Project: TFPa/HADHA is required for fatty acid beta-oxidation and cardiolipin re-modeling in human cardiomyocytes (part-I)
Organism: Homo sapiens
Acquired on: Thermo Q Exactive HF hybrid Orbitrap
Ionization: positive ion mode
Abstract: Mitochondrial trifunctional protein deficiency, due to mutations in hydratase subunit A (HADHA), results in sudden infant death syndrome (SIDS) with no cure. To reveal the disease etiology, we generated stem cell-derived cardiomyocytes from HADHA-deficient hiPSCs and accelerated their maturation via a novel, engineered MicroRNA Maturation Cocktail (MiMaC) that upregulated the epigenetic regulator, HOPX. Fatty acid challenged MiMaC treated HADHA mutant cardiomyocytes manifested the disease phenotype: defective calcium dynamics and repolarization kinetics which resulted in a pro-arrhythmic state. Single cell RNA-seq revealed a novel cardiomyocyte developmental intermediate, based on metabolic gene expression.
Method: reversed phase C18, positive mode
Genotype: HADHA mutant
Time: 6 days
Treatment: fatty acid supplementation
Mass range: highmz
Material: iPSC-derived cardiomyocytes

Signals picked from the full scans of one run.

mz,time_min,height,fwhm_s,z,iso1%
1803.3888,4.63,1.3e5,2,2,120
1847.3780,4.63,1.2e5,3,2,141
1515.5880,4.63,1.0e5,5,2,240
1443.6178,4.64,3.8e5,3,2,231
1497.1279,4.64,3.6e5,4,-,-
1662.9809,4.64,3.0e5,3,-,-
1425.1163,4.64,2.9e5,3,2,131
1441.6053,4.64,2.7e5,3,2,220
1468.6073,4.64,2.4e5,4,2,225
1590.1338,4.64,2.3e5,5,1,84
1859.3972,4.64,2.2e5,2,-,-
1870.3857,4.64,2.1e5,3,1,80
1613.1173,4.64,2.1e5,6,-,-
1471.6057,4.64,2.0e5,4,-,-
1451.6023,4.64,1.7e5,2,2,136
1448.6028,4.64,1.6e5,3,-,-
1682.2986,4.64,1.6e5,3,-,-
1813.8849,4.64,1.5e5,4,1,128
1832.8743,4.64,1.5e5,3,2,159
1839.8820,4.64,1.5e5,4,-,-
1835.3783,4.64,1.4e5,3,1,89
1788.8991,4.64,1.4e5,3,-,-
1424.1477,4.64,1.4e5,2,-,-
1857.8757,4.64,1.3e5,5,1,147
1797.8957,4.64,1.2e5,2,-,-
1883.8767,4.64,7.3e4,6,-,-
1799.3875,4.64,6.0e4,3,2,194
1873.8932,4.64,5.8e4,5,-,-
1459.5984,4.65,3.6e5,4,1,53
1462.6083,4.65,2.8e5,3,-,-
1481.6045,4.65,2.3e5,2,1,80
1507.6123,4.65,2.2e5,2,2,242
1869.8895,4.65,2.2e5,3,1,95
1518.1036,4.65,2.1e5,2,2,117
1474.0886,4.65,2.0e5,5,-,-
1496.1070,4.65,1.9e5,4,-,-
1835.8796,4.65,1.4e5,4,-,-
1861.8910,4.65,1.1e5,4,-,-
1608.0798,4.66,3.0e5,3,1,93
1526.1064,4.66,1.8e5,3,1,69
1487.5884,4.66,1.6e5,2,1,95
1520.6059,4.66,1.3e5,2,-,-
1496.5892,4.66,9.8e4,3,1,112
1844.8778,4.66,8.6e4,6,-,-
1513.5725,4.66,8.2e4,5,-,-
1523.5833,4.66,7.9e4,4,-,-
1885.8836,4.66,7.5e4,4,-,-
1850.3682,4.66,7.4e4,4,-,-
1510.5833,4.66,7.4e4,5,-,-
1532.1200,4.67,3.9e5,4,-,-
1549.0859,4.67,1.8e5,3,-,-
1494.6058,4.67,8.4e4,3,-,-
1532.5889,4.67,7.3e4,3,-,-
1506.5990,4.67,6.9e4,2,-,-
1868.8640,4.67,5.8e4,2,-,-
1911.8515,4.67,5.7e4,3,1,90
1900.8662,4.67,5.6e4,2,-,-
1966.8275,4.67,4.3e4,3,-,-
1505.5818,4.67,4.4e4,3,-,-
1565.5739,4.67,3.7e4,2,-,-
1520.0971,4.68,2.7e5,6,1,86
1560.0939,4.68,2.1e5,3,1,75
1542.0504,4.68,1.6e5,4,-,-
1575.0633,4.68,1.2e5,3,1,89
1603.0778,4.68,1.2e5,5,-,-
1634.0996,4.68,1.1e5,4,1,108
1661.0662,4.68,8.1e4,2,1,114
1647.0590,4.68,8.0e4,7,-,-
1578.0655,4.68,7.6e4,7,-,-
1555.0947,4.68,7.0e4,2,-,-
1546.5846,4.68,6.9e4,2,1,146
1599.0478,4.68,6.3e4,4,-,-
1538.5699,4.68,6.2e4,3,-,-
1669.0145,4.68,5.9e4,3,1,101
1928.8571,4.68,5.9e4,2,1,64
1552.5654,4.68,5.1e4,3,-,-
1903.8540,4.68,5.0e4,2,-,-
1526.5709,4.68,4.8e4,3,-,-
1922.8699,4.68,4.6e4,2,-,-
1986.8325,4.68,4.4e4,3,-,-
1933.8426,4.68,4.3e4,2,-,-
1908.8643,4.68,4.1e4,3,1,90
1941.8443,4.68,3.9e4,2,1,134
1600.5650,4.68,3.9e4,4,-,-
1936.8457,4.68,3.9e4,2,-,-
1616.5519,4.68,3.7e4,4,-,-
1968.8351,4.68,3.4e4,2,-,-
1612.1151,4.68,2.4e5,6,-,-
1568.0754,4.68,1.7e5,4,-,-
1570.0958,4.68,1.6e5,4,1,77
1584.1017,4.68,1.4e5,3,1,114
1295.7826,4.68,1.3e5,3,1,81
1626.0755,4.68,1.0e5,7,-,-
1559.5813,4.68,6.0e4,3,-,-
1962.8495,4.68,5.5e4,3,-,-
1657.0482,4.68,4.8e4,3,-,-
1500.5743,4.68,4.8e4,3,-,-
1988.8391,4.68,4.7e4,3,-,-
1587.5684,4.68,4.5e4,3,1,105
1965.8403,4.68,4.5e4,5,-,-
1950.8484,4.68,4.3e4,3,-,-
1956.8528,4.68,3.9e4,2,-,-
1565.1393,4.69,2.6e5,2,-,-
1614.1237,4.69,1.4e5,7,-,-
1503.0591,4.69,1.2e5,2,1,85
1585.5726,4.69,5.7e4,2,-,-
1672.0525,4.69,5.6e4,3,-,-
1646.0184,4.69,5.0e4,3,-,-
1952.8324,4.69,4.0e4,3,-,-
1990.8446,4.69,3.9e4,3,-,-
1680.0391,4.69,3.7e4,3,-,-
1607.0326,4.69,3.6e4,4,1,158
1981.8290,4.69,3.3e4,3,-,-
1510.0766,4.70,3.0e5,2,-,-
1588.1331,4.70,2.8e5,2,1,73
1437.0586,4.70,2.4e5,3,-,-
1492.0229,4.70,1.9e5,2,1,102
1665.0978,4.70,1.9e5,3,1,73
1530.0792,4.70,1.4e5,3,-,-
1572.1177,4.70,1.1e5,2,1,68
1687.0780,4.70,9.5e4,4,1,106
1589.0403,4.70,7.6e4,4,1,150
1564.5655,4.70,6.3e4,3,-,-
1977.8432,4.70,5.9e4,2,-,-
1473.5726,4.70,5.5e4,2,-,-
1641.5488,4.70,4.7e4,4,-,-
1655.0479,4.70,4.5e4,5,-,-
1479.0638,4.70,4.4e4,3,-,-
1668.0153,4.70,4.4e4,3,-,-
1592.5635,4.70,3.8e4,3,-,-
1643.1166,4.71,2.8e5,2,1,109
1652.0892,4.71,2.8e5,3,1,61
1546.1154,4.71,2.5e5,4,1,73
1508.1060,4.71,2.2e5,3,-,-
1619.1117,4.71,1.8e5,2,-,-
1693.1285,4.71,1.6e5,2,1,82
1669.1284,4.71,1.6e5,2,1,72
1273.8012,4.71,1.5e5,3,1,79
1458.1045,4.71,1.4e5,3,-,-
1551.0575,4.71,1.3e5,3,1,77
1446.0548,4.71,1.2e5,2,1,104
1642.0985,4.71,1.1e5,2,-,-
1715.1118,4.71,1.1e5,2,1,100
1525.0457,4.71,1.0e5,3,1,50
1637.5661,4.71,1.0e5,2,1,69
1577.0590,4.71,9.8e4,8,-,-
1518.0677,4.71,9.2e4,3,1,74
1632.0572,4.71,8.6e4,6,1,98
1536.5641,4.71,8.6e4,2,-,-
1558.1264,4.71,8.4e4,2,1,37
1592.1424,4.71,7.2e4,2,-,-
1574.5640,4.71,6.1e4,4,1,118
1233.7868,4.71,6.0e4,3,-,-
1636.5728,4.71,6.0e4,3,-,-
1424.0650,4.71,5.9e4,2,-,-
1713.0946,4.71,5.7e4,2,-,-
1535.5722,4.71,5.6e4,3,-,-
1615.5599,4.71,5.3e4,3,-,-
1578.5579,4.71,5.1e4,2,-,-
1659.0537,4.71,4.7e4,2,-,-
1651.5641,4.71,4.3e4,3,-,-
1595.5529,4.71,3.9e4,3,-,-
1934.8538,4.71,3.6e4,3,-,-
1993.8405,4.71,3.6e4,2,-,-
1649.5630,4.71,3.5e4,4,-,-
1496.1069,4.71,4.1e5,3,1,91
1777.1367,4.71,1.4e5,3,1,33
1801.1424,4.71,1.2e5,3,1,61
1626.5639,4.71,5.8e4,4,1,93
1601.5587,4.71,5.2e4,4,1,115
1612.5641,4.71,5.1e4,4,1,109
1677.5624,4.71,4.7e4,4,-,-
1975.8404,4.71,4.0e4,3,-,-
1706.0457,4.71,3.9e4,2,-,-
1623.5660,4.71,3.8e4,4,1,114
1979.8449,4.71,3.7e4,3,-,-
1208.2935,4.71,3.4e4,3,-,-
1565.0426,4.72,2.7e5,3,1,83
1587.0416,4.72,2.3e5,2,-,-
1588.0246,4.72,1.4e5,2,-,-
1684.0796,4.72,5.7e4,5,1,79
1284.7998,4.72,5.1e4,2,-,-
1605.0680,4.72,5.0e4,3,-,-
1429.0468,4.72,4.5e4,2,-,-
1691.5489,4.72,4.4e4,4,-,-
1688.5532,4.72,4.3e4,4,-,-
1542.0670,4.73,1.1e5,2,-,-
1842.0774,4.73,4.7e4,2,-,-
1703.0730,4.73,4.6e4,2,-,-
1713.5549,4.73,3.6e4,3,2,129
1790.0571,4.73,1.5e5,4,1,82
1771.0792,4.73,6.7e4,5,-,-
1823.1212,4.73,5.2e4,3,-,-
1763.0524,4.73,5.1e4,3,-,-
1234.7837,4.73,4.8e4,6,-,-
1656.0526,4.73,4.7e4,6,-,-
1710.0881,4.73,4.1e4,4,-,-
1259.2898,4.73,3.6e4,3,2,115
1484.1192,4.74,9.5e4,2,-,-
1428.0396,4.74,3.6e4,2,-,-
